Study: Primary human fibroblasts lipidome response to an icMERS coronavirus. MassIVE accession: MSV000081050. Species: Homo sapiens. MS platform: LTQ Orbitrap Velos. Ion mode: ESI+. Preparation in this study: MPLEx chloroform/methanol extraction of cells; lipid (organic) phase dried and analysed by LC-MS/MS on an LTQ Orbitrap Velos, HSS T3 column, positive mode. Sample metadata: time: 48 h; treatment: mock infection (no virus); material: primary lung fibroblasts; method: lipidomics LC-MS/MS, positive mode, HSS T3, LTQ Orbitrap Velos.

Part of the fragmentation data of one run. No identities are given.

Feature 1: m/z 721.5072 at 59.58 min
```
183.998 [100]
184.985 [13]
186.013 [3]
371.069 [80]
579.678 [7]
580.639 [30]
```

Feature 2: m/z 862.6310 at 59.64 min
```
184.004 [100]
677.762 [5]
678.775 [3]
679.692 [7]
745.728 [4]
780.803 [4]
802.703 [21]
803.747 [37]
844.890 [3]
```

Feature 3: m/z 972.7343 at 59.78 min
```
612.758 [4]
630.177 [4]
630.833 [60]
648.844 [7]
792.872 [4]
954.840 [100]
```

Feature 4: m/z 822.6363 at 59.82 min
```
184.016 [100]
184.987 [10]
639.671 [21]
681.712 [61]
763.621 [87]
```

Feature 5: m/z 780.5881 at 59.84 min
```
387.385 [14]
388.370 [23]
389.390 [13]
390.361 [22]
391.432 [10]
392.392 [48]
393.364 [60]
394.347 [25]
599.721 [5]
639.686 [100]
721.597 [10]
761.707 [8]
762.697 [16]
```

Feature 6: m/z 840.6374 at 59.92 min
```
183.983 [100]
184.986 [21]
186.067 [7]
655.626 [36]
717.533 [11]
753.677 [3]
781.679 [19]
```

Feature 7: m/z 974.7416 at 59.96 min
```
370.293 [8]
614.589 [5]
630.854 [7]
631.862 [24]
632.820 [43]
650.830 [18]
732.878 [3]
808.843 [4]
816.751 [3]
914.714 [7]
933.640 [4]
954.821 [5]
956.910 [100]
```

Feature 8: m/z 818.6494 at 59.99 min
```
146.982 [5]
184.073 [100]
613.555 [6]
635.537 [9]
677.547 [5]
759.528 [31]
818.654 [18]
```

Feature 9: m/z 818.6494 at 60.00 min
```
184.056 [14]
633.723 [55]
635.713 [4]
677.719 [10]
758.822 [3]
759.715 [100]
775.644 [9]
```

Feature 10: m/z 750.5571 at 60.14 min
```
146.982 [4]
184.073 [100]
185.077 [30]
186.078 [19]
187.081 [4]
626.516 [4]
707.497 [5]
```

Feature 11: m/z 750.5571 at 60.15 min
```
184.008 [100]
185.026 [33]
186.026 [20]
361.339 [9]
364.284 [40]
387.414 [21]
390.331 [34]
392.432 [8]
607.781 [15]
609.683 [36]
625.674 [16]
626.746 [31]
707.729 [19]
732.590 [17]
```

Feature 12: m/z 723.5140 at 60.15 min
```
146.982 [6]
184.074 [100]
185.077 [29]
186.078 [17]
```

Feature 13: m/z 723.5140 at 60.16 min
```
184.029 [100]
185.016 [27]
186.040 [15]
598.694 [8]
599.660 [19]
```

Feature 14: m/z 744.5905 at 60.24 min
```
184.014 [100]
504.419 [7]
603.642 [21]
684.623 [18]
685.632 [7]
```

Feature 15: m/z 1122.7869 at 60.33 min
```
264.299 [4]
600.711 [4]
618.730 [68]
636.755 [10]
780.885 [9]
798.824 [5]
942.844 [15]
960.685 [9]
1104.923 [100]
```

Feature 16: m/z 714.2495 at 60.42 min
```
207.049 [5]
223.018 [4]
237.041 [100]
311.074 [14]
355.096 [7]
371.154 [11]
385.166 [6]
445.199 [7]
459.185 [5]
```

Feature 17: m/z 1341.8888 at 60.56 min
```
633.835 [26]
710.628 [32]
747.690 [29]
770.648 [26]
806.702 [29]
901.945 [28]
957.862 [37]
958.896 [29]
1017.393 [31]
1119.859 [47]
1120.904 [100]
1138.977 [39]
1179.898 [41]
1324.058 [98]
```

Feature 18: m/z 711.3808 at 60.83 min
```
319.360 [28]
337.293 [100]
340.009 [26]
563.777 [4]
564.581 [37]
565.597 [10]
585.634 [3]
586.578 [31]
587.604 [9]
692.726 [4]
694.201 [48]
```

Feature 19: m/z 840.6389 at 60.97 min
```
184.049 [100]
185.027 [23]
186.088 [9]
655.739 [43]
753.587 [3]
781.813 [8]
782.894 [6]
793.796 [4]
```

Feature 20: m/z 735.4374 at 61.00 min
```
146.981 [6]
184.073 [100]
185.077 [23]
186.078 [9]
294.316 [18]
```

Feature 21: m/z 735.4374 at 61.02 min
```
184.043 [100]
185.036 [24]
186.015 [4]
322.027 [17]
323.114 [4]
361.384 [11]
362.419 [22]
379.465 [20]
380.429 [54]
589.694 [8]
611.749 [14]
612.662 [7]
718.645 [10]
719.510 [21]
```

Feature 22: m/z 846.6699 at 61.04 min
```
184.024 [19]
399.342 [8]
464.453 [6]
659.814 [4]
660.929 [9]
661.785 [100]
684.899 [6]
705.721 [16]
723.596 [18]
786.774 [6]
787.689 [52]
788.784 [38]
803.680 [14]
```

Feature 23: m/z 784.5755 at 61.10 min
```
146.982 [27]
184.073 [100]
579.534 [14]
601.516 [31]
725.507 [23]
784.581 [16]
```

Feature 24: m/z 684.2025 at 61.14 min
```
149.045 [33]
221.085 [48]
223.064 [7]
225.043 [34]
239.095 [20]
281.051 [17]
285.010 [23]
299.062 [17]
341.018 [95]
355.071 [76]
359.029 [100]
400.985 [17]
429.089 [46]
475.004 [8]
```

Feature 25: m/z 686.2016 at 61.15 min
```
149.045 [67]
221.084 [76]
225.043 [52]
285.010 [30]
341.018 [95]
342.018 [49]
343.015 [100]
355.070 [77]
356.070 [45]
357.068 [76]
359.028 [98]
360.029 [56]
361.026 [98]
431.087 [56]
```

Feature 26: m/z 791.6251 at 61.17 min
```
125.000 [5]
184.074 [100]
185.077 [26]
186.078 [13]
252.269 [6]
264.269 [51]
282.280 [6]
```

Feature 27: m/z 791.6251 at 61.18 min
```
184.009 [100]
185.004 [28]
186.003 [12]
```

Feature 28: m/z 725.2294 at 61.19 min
```
120.967 [7]
146.982 [100]
184.073 [53]
185.077 [29]
186.078 [41]
187.081 [8]
205.763 [5]
261.926 [5]
361.274 [10]
542.492 [19]
579.534 [27]
601.517 [16]
666.479 [7]
685.222 [6]
```

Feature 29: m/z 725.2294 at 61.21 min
```
184.026 [8]
186.100 [4]
361.374 [9]
364.294 [42]
365.346 [12]
579.759 [7]
600.672 [18]
601.704 [100]
605.642 [4]
627.788 [17]
666.725 [30]
681.709 [6]
706.913 [11]
707.817 [11]
```

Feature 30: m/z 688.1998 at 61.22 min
```
149.045 [49]
221.084 [39]
223.080 [37]
225.044 [35]
342.018 [36]
343.016 [100]
344.016 [42]
345.014 [34]
357.068 [75]
359.060 [34]
361.026 [97]
362.027 [43]
363.024 [43]
431.087 [40]
```

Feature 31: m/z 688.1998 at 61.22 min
```
343.176 [12]
344.172 [10]
355.215 [10]
356.266 [9]
357.145 [21]
358.190 [11]
359.162 [11]
429.252 [14]
430.168 [25]
431.193 [100]
432.178 [63]
433.177 [87]
653.673 [8]
671.725 [63]
```

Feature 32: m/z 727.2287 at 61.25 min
```
364.451 [9]
414.348 [14]
415.391 [7]
580.622 [7]
586.602 [5]
602.673 [45]
603.764 [13]
667.585 [25]
668.647 [16]
670.701 [9]
683.629 [100]
684.714 [35]
708.777 [10]
709.766 [16]
```

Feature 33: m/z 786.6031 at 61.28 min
```
184.002 [100]
184.927 [4]
645.667 [13]
726.624 [16]
727.636 [5]
767.749 [3]
768.747 [6]
```

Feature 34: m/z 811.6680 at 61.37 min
```
184.054 [50]
627.661 [19]
628.669 [12]
751.711 [100]
752.671 [54]
793.765 [23]
```

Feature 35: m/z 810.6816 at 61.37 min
```
146.982 [76]
184.073 [100]
264.269 [5]
467.254 [4]
605.551 [41]
627.532 [61]
751.524 [20]
```

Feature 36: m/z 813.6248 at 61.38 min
```
183.982 [100]
184.974 [11]
629.651 [8]
752.636 [8]
753.607 [47]
754.633 [12]
794.719 [5]
795.722 [5]
```

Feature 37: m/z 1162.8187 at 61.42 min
```
538.765 [11]
634.010 [8]
658.821 [29]
687.164 [7]
773.852 [7]
810.936 [7]
820.917 [11]
959.718 [7]
999.024 [15]
999.972 [41]
1001.017 [100]
1020.534 [14]
1032.832 [7]
1145.222 [25]
```

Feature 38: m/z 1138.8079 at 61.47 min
```
632.765 [20]
633.782 [29]
634.766 [30]
651.744 [4]
652.797 [4]
796.917 [5]
958.079 [3]
958.894 [14]
975.637 [3]
976.786 [11]
1120.921 [100]
```

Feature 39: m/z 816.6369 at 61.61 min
```
184.006 [100]
184.987 [26]
185.973 [10]
631.755 [3]
757.627 [15]
```

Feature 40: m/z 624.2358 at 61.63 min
```
147.066 [6]
149.045 [29]
167.056 [5]
207.033 [10]
209.012 [3]
221.085 [100]
225.043 [49]
239.095 [39]
281.051 [24]
295.103 [62]
299.062 [22]
313.114 [7]
355.070 [9]
369.122 [29]
```

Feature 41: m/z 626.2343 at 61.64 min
```
149.045 [55]
221.085 [100]
222.085 [27]
223.081 [39]
225.043 [73]
226.043 [21]
227.039 [25]
239.095 [43]
241.092 [16]
281.051 [23]
295.103 [23]
297.100 [18]
299.062 [20]
301.059 [16]
```

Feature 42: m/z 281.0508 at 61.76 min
```
169.135 [4]
193.171 [5]
203.141 [5]
206.063 [4]
207.146 [24]
211.191 [5]
225.271 [6]
235.297 [20]
239.258 [7]
245.208 [29]
263.254 [100]
264.260 [18]
267.049 [8]
269.107 [5]
```

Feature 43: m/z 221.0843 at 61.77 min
```
95.112 [7]
101.137 [8]
117.029 [14]
118.065 [7]
128.987 [9]
135.073 [5]
161.034 [21]
163.091 [21]
165.116 [57]
175.198 [24]
191.116 [13]
193.249 [10]
203.207 [100]
207.169 [26]
```

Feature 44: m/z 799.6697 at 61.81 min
```
183.957 [100]
184.882 [4]
657.676 [4]
658.667 [19]
781.712 [17]
```

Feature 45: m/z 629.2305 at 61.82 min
```
215.188 [9]
222.140 [7]
223.088 [9]
295.272 [14]
297.211 [12]
298.135 [8]
313.320 [45]
341.407 [18]
342.371 [20]
372.180 [9]
387.372 [48]
389.393 [56]
610.861 [18]
611.835 [100]
```

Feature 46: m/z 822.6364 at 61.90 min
```
184.011 [100]
639.640 [5]
681.667 [5]
762.688 [34]
763.660 [42]
```

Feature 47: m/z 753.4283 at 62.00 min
```
361.295 [11]
362.288 [9]
364.335 [7]
392.282 [46]
393.288 [30]
414.292 [13]
612.619 [8]
628.632 [64]
629.616 [24]
693.546 [6]
709.592 [100]
710.602 [55]
734.662 [8]
735.704 [10]
```

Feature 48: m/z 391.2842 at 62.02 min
```
113.054 [28]
148.946 [100]
166.990 [26]
261.092 [12]
279.178 [84]
```

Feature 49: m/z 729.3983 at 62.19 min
```
184.052 [22]
334.332 [46]
351.424 [38]
352.360 [34]
390.342 [37]
478.516 [20]
489.677 [19]
612.828 [26]
650.711 [27]
669.604 [21]
670.725 [26]
685.562 [34]
700.947 [24]
711.709 [100]
```

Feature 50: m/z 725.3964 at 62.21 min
```
179.212 [3]
237.241 [10]
333.391 [100]
334.320 [6]
340.074 [65]
350.214 [4]
601.903 [10]
666.712 [4]
669.732 [7]
706.495 [4]
707.669 [18]
708.508 [82]
```

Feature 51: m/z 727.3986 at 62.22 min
```
278.255 [6]
331.786 [7]
340.121 [36]
341.240 [12]
342.123 [37]
453.451 [9]
456.407 [13]
528.207 [7]
642.807 [6]
667.573 [10]
668.790 [17]
708.856 [13]
709.830 [34]
710.601 [100]
```

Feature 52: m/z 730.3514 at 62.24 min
```
184.022 [14]
339.348 [22]
340.347 [22]
364.352 [4]
392.393 [100]
393.383 [71]
712.697 [9]
713.745 [25]
```

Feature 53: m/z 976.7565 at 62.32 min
```
632.797 [12]
633.871 [21]
634.778 [27]
651.913 [3]
652.854 [11]
958.926 [100]
```

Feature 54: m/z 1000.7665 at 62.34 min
```
658.760 [70]
659.754 [3]
836.864 [6]
837.680 [4]
838.786 [8]
940.844 [7]
981.999 [6]
982.925 [100]
984.370 [4]
```

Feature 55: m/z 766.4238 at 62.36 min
```
146.982 [5]
184.073 [100]
185.077 [21]
186.078 [19]
264.268 [7]
707.499 [5]
```

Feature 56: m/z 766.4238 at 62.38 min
```
184.012 [57]
185.036 [10]
186.076 [12]
264.276 [8]
378.423 [14]
389.426 [8]
406.485 [7]
586.745 [12]
625.680 [100]
668.634 [8]
707.641 [81]
708.841 [5]
723.639 [18]
748.931 [9]
```

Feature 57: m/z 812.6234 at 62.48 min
```
184.000 [51]
627.633 [4]
628.660 [20]
629.635 [7]
671.745 [3]
751.743 [10]
752.644 [100]
753.596 [33]
793.814 [4]
794.783 [4]
```

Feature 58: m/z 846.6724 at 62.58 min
```
184.039 [9]
661.772 [100]
705.783 [4]
787.744 [23]
788.808 [8]
```

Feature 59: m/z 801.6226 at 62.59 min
```
184.021 [41]
185.010 [5]
659.769 [19]
660.754 [100]
782.805 [4]
783.841 [4]
```

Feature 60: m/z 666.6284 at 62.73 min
```
264.269 [20]
265.253 [7]
282.279 [32]
300.290 [34]
318.300 [18]
349.347 [4]
630.618 [15]
648.628 [100]
666.638 [6]
```

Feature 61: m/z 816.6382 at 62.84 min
```
184.007 [100]
185.009 [25]
186.014 [7]
631.732 [7]
757.618 [18]
798.880 [5]
```

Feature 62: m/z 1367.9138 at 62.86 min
```
660.915 [20]
736.851 [14]
837.031 [14]
840.787 [19]
846.784 [14]
899.863 [17]
984.987 [50]
1085.848 [14]
1088.131 [18]
1188.093 [35]
1206.060 [19]
1247.295 [32]
1350.094 [100]
1351.709 [17]
```

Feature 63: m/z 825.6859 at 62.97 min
```
183.994 [61]
683.711 [9]
684.688 [100]
765.671 [4]
766.736 [11]
807.769 [11]
```

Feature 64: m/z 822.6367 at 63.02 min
```
183.982 [100]
554.544 [5]
639.723 [5]
681.665 [11]
762.740 [55]
763.714 [58]
779.680 [15]
```

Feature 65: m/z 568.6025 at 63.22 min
```
267.291 [7]
268.299 [9]
297.353 [15]
300.363 [63]
312.390 [89]
313.345 [6]
505.615 [7]
532.703 [13]
533.624 [5]
549.764 [6]
550.725 [100]
551.701 [57]
```

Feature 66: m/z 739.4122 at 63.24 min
```
277.344 [6]
340.026 [81]
364.214 [8]
378.410 [6]
614.777 [7]
615.770 [5]
679.169 [6]
679.781 [7]
680.639 [5]
681.865 [5]
695.794 [4]
720.587 [10]
721.699 [34]
722.549 [100]
```

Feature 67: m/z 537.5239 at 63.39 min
```
99.047 [12]
127.036 [13]
141.077 [24]
155.073 [23]
169.126 [21]
225.181 [39]
239.181 [20]
263.266 [34]
281.231 [100]
282.291 [22]
297.237 [45]
504.154 [15]
519.606 [37]
520.254 [24]
```

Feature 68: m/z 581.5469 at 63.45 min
```
123.042 [17]
137.043 [20]
138.078 [10]
151.081 [14]
165.055 [11]
239.215 [100]
240.221 [76]
249.253 [15]
250.276 [18]
267.255 [70]
268.261 [70]
313.312 [27]
562.785 [9]
563.662 [55]
```

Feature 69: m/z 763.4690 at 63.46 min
```
184.011 [100]
185.004 [21]
185.992 [5]
321.991 [5]
390.464 [8]
407.420 [7]
408.452 [20]
507.173 [3]
746.943 [4]
747.686 [4]
```

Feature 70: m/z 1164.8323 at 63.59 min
```
427.461 [13]
498.559 [13]
538.506 [13]
540.624 [17]
593.503 [17]
660.925 [67]
673.167 [20]
678.876 [18]
740.548 [19]
1003.038 [30]
1089.541 [19]
1146.996 [100]
1147.971 [21]
1163.039 [14]
```

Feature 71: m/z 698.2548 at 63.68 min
```
147.066 [8]
149.045 [54]
167.056 [8]
207.033 [14]
209.012 [5]
221.085 [100]
225.043 [69]
239.095 [39]
281.051 [39]
295.103 [35]
299.062 [35]
313.114 [4]
355.070 [11]
369.122 [15]
```

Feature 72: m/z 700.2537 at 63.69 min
```
149.045 [66]
221.084 [100]
222.085 [27]
223.081 [30]
225.043 [75]
226.043 [20]
227.039 [24]
239.095 [39]
281.051 [32]
283.048 [19]
295.103 [28]
297.100 [16]
299.062 [31]
301.059 [18]
```

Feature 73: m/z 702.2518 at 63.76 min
```
149.045 [85]
151.042 [41]
221.084 [100]
222.085 [56]
223.081 [88]
225.043 [82]
226.043 [34]
227.039 [62]
239.095 [40]
241.092 [34]
281.051 [25]
283.048 [37]
297.101 [32]
301.060 [32]
```

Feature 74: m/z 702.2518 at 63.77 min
```
221.079 [49]
222.088 [35]
223.062 [63]
225.034 [25]
295.127 [38]
296.124 [37]
297.101 [85]
369.145 [27]
370.207 [37]
371.203 [100]
372.197 [39]
373.179 [55]
684.527 [26]
685.335 [74]
```

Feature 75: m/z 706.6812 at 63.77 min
```
183.992 [89]
565.719 [12]
579.479 [7]
580.531 [17]
630.748 [100]
648.703 [93]
649.463 [6]
671.666 [6]
688.952 [18]
689.843 [9]
```

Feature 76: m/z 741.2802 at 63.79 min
```
371.451 [100]
467.420 [12]
468.474 [8]
545.844 [8]
600.652 [23]
681.617 [57]
682.645 [30]
697.531 [17]
712.404 [14]
722.866 [11]
723.789 [41]
724.611 [14]
731.648 [10]
732.347 [10]
```

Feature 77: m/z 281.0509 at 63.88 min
```
95.047 [5]
123.094 [4]
137.116 [6]
141.087 [4]
151.026 [9]
153.011 [4]
169.018 [10]
207.196 [23]
225.193 [19]
235.283 [4]
239.183 [13]
249.227 [6]
263.156 [100]
264.229 [16]
```

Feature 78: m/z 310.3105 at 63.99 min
```
121.120 [17]
135.069 [16]
147.168 [18]
151.120 [18]
212.151 [11]
226.246 [21]
237.172 [26]
250.220 [26]
263.185 [11]
266.071 [13]
268.180 [11]
269.002 [25]
275.303 [54]
293.341 [100]
```

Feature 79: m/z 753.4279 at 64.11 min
```
340.052 [23]
361.421 [36]
379.439 [100]
735.753 [6]
736.523 [20]
```

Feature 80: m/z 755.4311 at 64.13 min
```
340.005 [26]
341.146 [10]
342.023 [21]
361.436 [35]
362.437 [28]
379.454 [100]
381.421 [68]
392.470 [4]
571.716 [5]
695.570 [22]
696.634 [10]
736.740 [8]
737.682 [21]
738.482 [39]
```

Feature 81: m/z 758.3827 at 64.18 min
```
184.055 [58]
339.335 [14]
364.302 [57]
367.359 [29]
369.404 [4]
390.319 [16]
392.353 [100]
395.394 [19]
420.384 [77]
446.410 [5]
617.696 [5]
698.653 [7]
740.764 [31]
```

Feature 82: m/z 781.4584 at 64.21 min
```
184.002 [13]
389.301 [29]
390.304 [20]
392.316 [71]
393.325 [33]
420.342 [22]
597.555 [18]
639.677 [11]
721.564 [82]
722.613 [44]
737.633 [100]
738.630 [43]
762.681 [13]
763.724 [16]
```

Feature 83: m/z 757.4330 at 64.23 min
```
184.115 [25]
342.042 [9]
343.163 [5]
392.387 [5]
552.569 [4]
573.770 [6]
616.806 [7]
626.843 [4]
696.811 [7]
697.751 [100]
698.688 [36]
738.693 [11]
739.845 [19]
740.647 [24]
```

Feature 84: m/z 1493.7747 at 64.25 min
```
732.771 [67]
746.724 [68]
747.664 [73]
748.699 [49]
760.726 [100]
773.659 [57]
787.770 [34]
788.865 [50]
832.859 [55]
889.827 [64]
1195.243 [33]
1250.146 [35]
1361.483 [37]
1475.908 [91]
```

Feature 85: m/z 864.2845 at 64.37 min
```
184.021 [21]
237.081 [34]
238.076 [7]
239.092 [10]
679.930 [6]
680.746 [17]
681.808 [6]
723.755 [8]
782.773 [5]
803.775 [14]
804.758 [100]
805.724 [27]
```

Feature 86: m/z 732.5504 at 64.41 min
```
184.023 [100]
364.305 [11]
392.352 [14]
393.374 [3]
420.401 [14]
591.661 [11]
714.750 [10]
```

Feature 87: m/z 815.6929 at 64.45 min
```
183.965 [100]
184.941 [16]
185.987 [5]
797.773 [20]
```

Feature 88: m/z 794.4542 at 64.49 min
```
146.982 [10]
184.074 [100]
264.269 [12]
735.530 [10]
```

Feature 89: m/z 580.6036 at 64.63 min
```
167.097 [6]
506.796 [4]
527.658 [12]
534.711 [8]
545.675 [100]
562.763 [18]
563.707 [37]
```

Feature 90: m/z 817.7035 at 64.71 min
```
125.000 [4]
184.074 [100]
185.077 [25]
186.078 [13]
```

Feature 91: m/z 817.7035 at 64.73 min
```
183.991 [100]
184.986 [32]
186.001 [17]
632.625 [6]
757.811 [3]
758.653 [10]
799.816 [24]
```
